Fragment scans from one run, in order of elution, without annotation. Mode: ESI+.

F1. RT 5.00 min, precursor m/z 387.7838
**DOMINANT, 30-100%** 80.0571	89.0614	127.1489	133.0857	161.1231	174.9923	181.1189	190.1366	193.0475	226.2501	259.1679	268.7097	269.2128	271.2043	272.2586	287.2409	297.1674	312.7171	320.1990	351.6637	362.3239	364.1884	370.2926	371.2699	384.2011	385.2186	385.7515	386.0855

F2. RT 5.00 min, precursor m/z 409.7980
**DOMINANT, 30-100%** 90.0639	109.0987	133.0847	133.0932	147.1115	156.0794	172.1276	215.1865	228.1940	241.1942	244.1358	268.7084	272.2583	279.1865	334.7487	335.2612	348.2791	352.2483	352.9898	355.2320	360.3090	362.2948	363.3100	366.2716	374.3243	388.2671	407.2336	409.7978

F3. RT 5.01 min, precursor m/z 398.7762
**DOMINANT, 30-100%** 175.1481	285.1313	303.1315	335.2199	357.2006	397.2674	398.7820
**INTERMEDIATE, 5-30%** 90.0515	103.0775	145.0381	167.1095	191.1016	195.1206	199.1098	226.2530	229.2097	238.0859	239.0972	273.2189	286.1436	289.0359	298.2243	307.1227	319.2036	332.1985	363.1663	379.3094	381.2288

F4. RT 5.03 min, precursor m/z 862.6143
**DOMINANT, 30-100%** 862.6054
**INTERMEDIATE, 5-30%** 177.1126	416.2044	424.7278	462.3780	485.3120	550.4308	567.1550	594.4714
**MINOR, 0-5%** 133.0872	168.1070	307.2038	343.1782	354.2387	359.2206	474.1042	527.1653	545.2234	570.8107	579.2539	583.3137	591.7427	595.4429	671.3824	786.6985	789.2882	832.6396	841.3757

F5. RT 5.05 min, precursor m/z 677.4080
**DOMINANT, 30-100%** 317.2133	343.1870	357.2079
**INTERMEDIATE, 5-30%** 89.0603	115.0757	118.0948	134.0873	171.0822	175.1534	190.9302	191.0741	193.0454	194.0570	206.0673	220.0572	262.1616	287.8372	344.1960	358.2000	359.2136	433.1451	600.8085	631.3828	639.1039	651.1063	674.3976	675.3511	675.4344

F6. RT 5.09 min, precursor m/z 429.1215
**DOMINANT, 30-100%** 254.2499	429.1153
**INTERMEDIATE, 5-30%** 97.0641	110.1015	133.0863	159.1171	193.0475	227.1441	238.0732	262.1818	281.1027	336.1201	341.0682	342.0618	353.2448	359.0749	366.7890	375.2359	385.0926	386.0965	404.1331	427.2673
**MINOR, 0-5%** 297.0514	324.9808	352.1403	355.1664	371.1512	412.3010

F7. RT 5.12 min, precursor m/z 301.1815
**DOMINANT, 30-100%** 116.0726	130.0761	133.1009	135.1192	146.1064	159.1190	171.1174	191.1091	191.8982	194.8454	216.0024	239.1372	245.1463	255.1846	255.2076	255.2472	256.2546	257.2081	265.1973
**INTERMEDIATE, 5-30%** 192.0384	240.2200	264.9305

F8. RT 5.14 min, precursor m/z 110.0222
**DOMINANT, 30-100%** 82.9958	90.0099	108.0155
**INTERMEDIATE, 5-30%** 92.0550

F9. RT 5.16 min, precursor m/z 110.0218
**DOMINANT, 30-100%** 89.5083	98.5102	99.0119	110.0194

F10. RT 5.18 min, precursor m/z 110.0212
**DOMINANT, 30-100%** 98.0128	98.5138
**INTERMEDIATE, 5-30%** 98.5822	110.0245

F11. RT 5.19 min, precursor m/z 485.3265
**DOMINANT, 30-100%** 483.3061	485.3321
**INTERMEDIATE, 5-30%** 101.1021	117.0917	138.9375	147.0976	160.0854	161.1237	205.1426	213.1659	217.1596	249.1484	251.0530	257.1556	293.1864	299.2068	306.2188	315.1961	331.2481	357.1979	357.2201	362.4270	391.1870	405.7202	443.1552	453.2598	465.1299	478.8091

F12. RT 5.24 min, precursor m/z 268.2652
**DOMINANT, 30-100%** 268.2618
**INTERMEDIATE, 5-30%** 95.0902	113.1361	139.1483	226.2465	236.0960

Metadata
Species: Homo sapiens
Instrument: maXis
Preparation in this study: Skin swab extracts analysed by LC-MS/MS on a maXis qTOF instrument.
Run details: material: skin swab extract
Data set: skin swabs
MassIVE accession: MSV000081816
